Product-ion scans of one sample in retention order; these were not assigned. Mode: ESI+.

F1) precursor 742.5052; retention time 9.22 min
99.085 : 60; 115.081 : 81; 117.095 : 100; 133.091 : 90;
157.108 : 42; 157.128 : 49; 175.137 : 70; 233.180 : 47;
380.251 : 46; 389.256 : 65; 409.269 : 57; 438.291 : 74;
447.296 : 65; 467.308 : 73; 496.332 : 58; 505.337 : 61;
621.418 : 50; 679.464 : 44; 682.790 : 53; 688.443 : 62;
737.505 : 49; 740.492 : 53

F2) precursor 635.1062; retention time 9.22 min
87.048 : 33; 99.084 : 21; 115.080 : 35; 117.095 : 51;
133.090 : 35; 157.128 : 31; 175.137 : 45; 177.115 : 26;
233.178 : 28; 389.255 : 29; 393.210 : 27; 447.293 : 21;
505.339 : 30; 563.373 : 30; 631.907 : 58; 632.064 : 31;
632.161 : 85; 632.405 : 100; 632.657 : 53; 632.911 : 20;
633.153 : 44; 633.421 : 23

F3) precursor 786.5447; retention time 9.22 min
87.050 : 31; 99.085 : 37; 115.081 : 29; 117.095 : 82;
157.110 : 40; 157.127 : 57; 175.137 : 90; 186.129 : 38;
233.179 : 40; 389.253 : 30; 419.257 : 34; 447.295 : 47;
453.300 : 28; 467.312 : 29; 505.340 : 41; 511.334 : 44;
563.375 : 33; 679.464 : 35; 727.480 : 97; 727.816 : 100;
728.150 : 72; 728.484 : 42

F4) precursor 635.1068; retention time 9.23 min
87.048 : 31; 89.065 : 23; 99.085 : 17; 115.080 : 22;
117.095 : 61; 133.092 : 33; 157.127 : 24; 175.137 : 43;
177.116 : 19; 389.248 : 27; 393.212 : 21; 447.293 : 44;
451.256 : 19; 505.331 : 19; 509.291 : 19; 621.415 : 18;
625.381 : 22; 631.906 : 43; 632.158 : 91; 632.411 : 100;
632.658 : 55; 633.154 : 28

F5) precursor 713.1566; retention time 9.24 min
87.049 : 53; 99.086 : 71; 108.091 : 33; 115.080 : 48;
117.095 : 100; 133.091 : 40; 157.126 : 41; 175.136 : 91;
177.116 : 42; 233.177 : 34; 313.203 : 42; 389.254 : 59;
447.295 : 59; 505.336 : 67; 563.375 : 43; 621.418 : 62;
653.442 : 33; 653.776 : 40; 654.116 : 35; 679.456 : 31;
710.115 : 47; 710.446 : 47

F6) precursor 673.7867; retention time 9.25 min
87.050 : 23; 89.066 : 47; 99.085 : 40; 115.080 : 24;
117.096 : 53; 132.108 : 31; 133.091 : 42; 157.126 : 22;
175.136 : 52; 233.178 : 25; 389.256 : 37; 447.289 : 43;
505.334 : 35; 649.426 : 63; 649.761 : 48; 650.098 : 27;
654.433 : 36; 670.454 : 68; 670.695 : 98; 670.953 : 100;
671.204 : 66; 671.459 : 24

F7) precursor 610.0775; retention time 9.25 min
89.065 : 24; 99.085 : 40; 115.078 : 30; 117.096 : 100;
133.089 : 44; 175.137 : 51; 233.176 : 19; 313.204 : 24;
331.213 : 19; 333.159 : 32; 355.071 : 29; 389.253 : 48;
433.282 : 26; 439.273 : 21; 447.281 : 36; 477.308 : 22;
482.303 : 22; 503.316 : 19; 505.342 : 26; 563.375 : 30;
591.058 : 20; 606.407 : 32

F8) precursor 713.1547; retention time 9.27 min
87.049 : 51; 89.064 : 31; 99.084 : 37; 115.080 : 41;
117.096 : 100; 133.091 : 53; 144.082 : 43; 157.125 : 45;
175.139 : 91; 177.116 : 40; 233.180 : 41; 389.252 : 60;
447.295 : 47; 505.331 : 41; 563.377 : 42; 653.438 : 52;
653.776 : 39; 679.457 : 46; 710.111 : 49; 710.456 : 46;
710.785 : 45; 711.441 : 34

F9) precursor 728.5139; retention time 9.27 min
87.050 : 42; 99.085 : 30; 108.091 : 58; 115.080 : 42;
117.096 : 100; 133.091 : 40; 137.111 : 45; 157.127 : 51;
175.138 : 73; 233.180 : 27; 389.253 : 37; 447.291 : 45;
505.337 : 46; 563.378 : 38; 621.419 : 41; 668.115 : 36;
668.451 : 57; 668.780 : 23; 679.461 : 35; 713.142 : 24;
725.466 : 27; 726.801 : 73

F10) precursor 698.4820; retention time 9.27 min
87.050 : 36; 89.065 : 38; 99.084 : 41; 108.091 : 36;
115.080 : 45; 117.096 : 71; 133.090 : 66; 157.126 : 35;
175.136 : 69; 177.116 : 33; 389.253 : 42; 447.294 : 31;
639.099 : 36; 695.444 : 69; 695.734 : 31; 695.769 : 55;
695.972 : 63; 696.109 : 53; 696.220 : 89; 696.464 : 100;
696.721 : 44; 696.977 : 30

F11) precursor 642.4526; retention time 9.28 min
87.049 : 31; 99.085 : 23; 117.095 : 62; 133.090 : 46;
157.128 : 42; 175.137 : 52; 177.117 : 25; 233.180 : 27;
389.256 : 28; 393.209 : 32; 411.249 : 28; 447.294 : 44;
505.336 : 38; 563.377 : 23; 620.085 : 43; 620.410 : 62;
620.744 : 34; 625.377 : 26; 639.414 : 100; 639.741 : 82;
640.084 : 70; 640.421 : 29

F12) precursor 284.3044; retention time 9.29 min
81.071 : 15; 83.092 : 38; 84.086 : 91; 97.106 : 41;
228.898 : 16; 252.269 : 15; 266.288 : 100; 267.286 : 31

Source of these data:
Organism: Mus musculus
Instrument: impact
Preparation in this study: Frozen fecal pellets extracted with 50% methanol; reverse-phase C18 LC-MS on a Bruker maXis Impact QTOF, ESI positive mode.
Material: feces
Extract: 50% methanol
Treatment: uninfected control
Latitude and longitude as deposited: 32.84 N, 117.26 W
Method: LC-MS C18 positive ESI, maXis Impact
Infection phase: post
Time: day 21 post-infection
Health: healthy
Tags: Chagas, fecal, Trypanosoma cruzi
